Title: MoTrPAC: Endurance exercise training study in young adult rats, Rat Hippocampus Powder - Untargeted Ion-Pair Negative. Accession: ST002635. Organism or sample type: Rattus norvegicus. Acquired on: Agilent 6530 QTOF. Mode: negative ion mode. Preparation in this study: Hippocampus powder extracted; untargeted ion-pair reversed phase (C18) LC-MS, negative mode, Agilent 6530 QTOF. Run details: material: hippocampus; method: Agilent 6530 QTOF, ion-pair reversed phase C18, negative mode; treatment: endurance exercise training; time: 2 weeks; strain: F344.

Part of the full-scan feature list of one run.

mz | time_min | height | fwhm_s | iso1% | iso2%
638.024 | 7.22 | 4.5e3 | 11 | 24 | -
1015.638 | 7.22 | 4.0e3 | 8 | 78 | -
700.075 | 7.22 | 2.8e3 | 11 | - | -
954.614 | 7.22 | 2.3e3 | 8 | 92 | -
820.092 | 7.22 | 2.1e3 | 11 | 39 | -
601.579 | 7.22 | 2.0e3 | 7 | - | -
1023.621 | 7.22 | 1.8e3 | 7 | - | -
804.048 | 7.22 | 1.6e3 | 13 | - | -
951.607 | 7.22 | 1.4e3 | 4 | - | -
346.296 | 7.22 | 1.3e3 | 20 | - | -
966.097 | 7.22 | 1.3e3 | 11 | - | -
718.020 | 7.22 | 1.3e3 | 8 | - | -
657.987 | 7.22 | 1.3e3 | 8 | - | -
902.090 | 7.22 | 1.2e3 | 10 | - | -
644.039 | 7.24 | 6.6e3 | 12 | 29 | -
720.055 | 7.24 | 5.5e3 | 11 | 25 | 37
1064.626 | 7.24 | 2.1e3 | 8 | 93 | -
319.044 | 7.24 | 1.9e3 | 8 | - | -
826.107 | 7.24 | 1.6e3 | 10 | - | -
674.336 | 7.24 | 1.6e3 | 6 | - | -
842.073 | 7.24 | 1.5e3 | 7 | - | -
1017.140 | 7.24 | 1.3e3 | 7 | - | -
726.042 | 7.26 | 2.7e3 | 10 | 36 | -
612.569 | 7.26 | 1.4e3 | 9 | - | -
730.088 | 7.26 | 1.4e3 | 10 | - | -
747.079 | 7.27 | 6.5e3 | 7 | 34 | -
508.109 | 7.27 | 2.3e3 | 6 | - | -
1008.658 | 7.27 | 1.7e3 | 5 | - | -
823.628 | 7.27 | 1.2e3 | 5 | 80 | -
1127.091 | 7.29 | 2.1e3 | 9 | 45 | -
603.049 | 7.29 | 2.1e3 | 11 | - | -
1141.104 | 7.29 | 1.4e3 | 7 | - | -
358.946 | 7.29 | 1.4e3 | 12 | - | -
480.034 | 7.29 | 1.4e3 | 4 | - | -
119.947 | 7.29 | 1.3e3 | 19 | - | -
944.112 | 7.31 | 6.2e3 | 7 | 35 | -
259.022 | 7.31 | 4.2e3 | 9 | - | -
714.093 | 7.31 | 2.8e3 | 7 | 41 | -
1023.102 | 7.31 | 2.4e3 | 7 | 70 | -
1105.109 | 7.31 | 2.2e3 | 8 | 67 | 56
407.023 | 7.31 | 2.0e3 | 7 | - | -
629.128 | 7.31 | 2.0e3 | 9 | - | -
566.106 | 7.31 | 1.5e3 | 10 | - | -
421.971 | 7.31 | 1.5e3 | 10 | - | -
960.078 | 7.31 | 1.3e3 | 7 | - | -
974.124 | 7.31 | 1.3e3 | 9 | - | -
1092.109 | 7.31 | 1.3e3 | 6 | - | -
1015.161 | 7.32 | 3.5e3 | 8 | 55 | 21
667.077 | 7.32 | 3.1e3 | 9 | - | -
1029.116 | 7.32 | 2.7e3 | 7 | 36 | -
519.050 | 7.32 | 2.1e3 | 6 | - | -
502.014 | 7.32 | 1.7e3 | 8 | - | -
790.086 | 7.32 | 1.6e3 | 8 | - | -
604.055 | 7.34 | 2.9e3 | 7 | - | -
404.048 | 7.34 | 2.9e3 | 10 | - | -
1037.142 | 7.34 | 2.0e3 | 7 | 39 | -
381.009 | 7.34 | 1.7e3 | 14 | - | -
966.089 | 7.34 | 1.5e3 | 6 | - | -
145.014 | 7.34 | 1.4e3 | 7 | - | -
508.031 | 7.36 | 1.8e3 | 12 | - | -
426.030 | 7.36 | 1.7e3 | 11 | - | -
323.048 | 7.36 | 1.3e3 | 12 | - | -
455.022 | 7.36 | 1.2e3 | 6 | - | -
173.009 | 7.37 | 3.7e3 | 8 | - | -
1062.018 | 7.37 | 3.5e3 | 5 | 24 | -
805.988 | 7.37 | 1.9e3 | 5 | - | -
480.985 | 7.37 | 1.8e3 | 9 | - | -
966.001 | 7.37 | 1.8e3 | 7 | - | -
1031.983 | 7.37 | 1.6e3 | 3 | - | -
463.012 | 7.39 | 2.7e3 | 9 | - | -
504.999 | 7.39 | 2.3e3 | 11 | - | -
422.998 | 7.41 | 2.2e3 | 17 | - | -
587.003 | 7.41 | 1.4e3 | 8 | - | -
552.064 | 7.46 | 1.5e3 | 8 | - | -
132.924 | 7.46 | 1.5e3 | 12 | - | -
574.043 | 7.47 | 1.6e3 | 12 | - | -
459.029 | 7.49 | 2.0e3 | 9 | - | -
601.105 | 7.49 | 1.7e3 | 7 | - | -
1024.005 | 7.51 | 4.8e3 | 8 | 31 | -
103.004 | 7.51 | 3.9e3 | 7 | - | -
481.000 | 7.51 | 3.8e3 | 6 | - | -
600.974 | 7.51 | 1.8e3 | 7 | - | -
606.993 | 7.51 | 1.7e3 | 8 | - | -
458.073 | 7.52 | 5.3e3 | 6 | 26 | 23
506.997 | 7.52 | 1.5e3 | 6 | - | -
464.994 | 7.52 | 1.2e3 | 8 | - | -
580.126 | 7.54 | 1.7e3 | 7 | - | -
474.968 | 7.54 | 1.6e3 | 14 | - | -
437.008 | 7.54 | 1.2e3 | 7 | - | -
87.009 | 7.56 | 1.5e3 | 11 | - | -
187.981 | 7.57 | 3.4e3 | 14 | - | -
350.110 | 7.57 | 3.0e3 | 7 | - | -
281.081 | 7.57 | 1.6e3 | 11 | - | -
497.004 | 7.57 | 1.2e3 | 21 | - | -
473.030 | 7.61 | 4.7e3 | 6 | - | -
591.043 | 7.61 | 2.9e3 | 4 | - | -
243.012 | 7.61 | 2.4e3 | 6 | - | -
443.066 | 7.61 | 2.3e3 | 7 | - | -
451.048 | 7.61 | 1.8e3 | 6 | - | -
132.924 | 7.61 | 1.7e3 | 17 | - | -
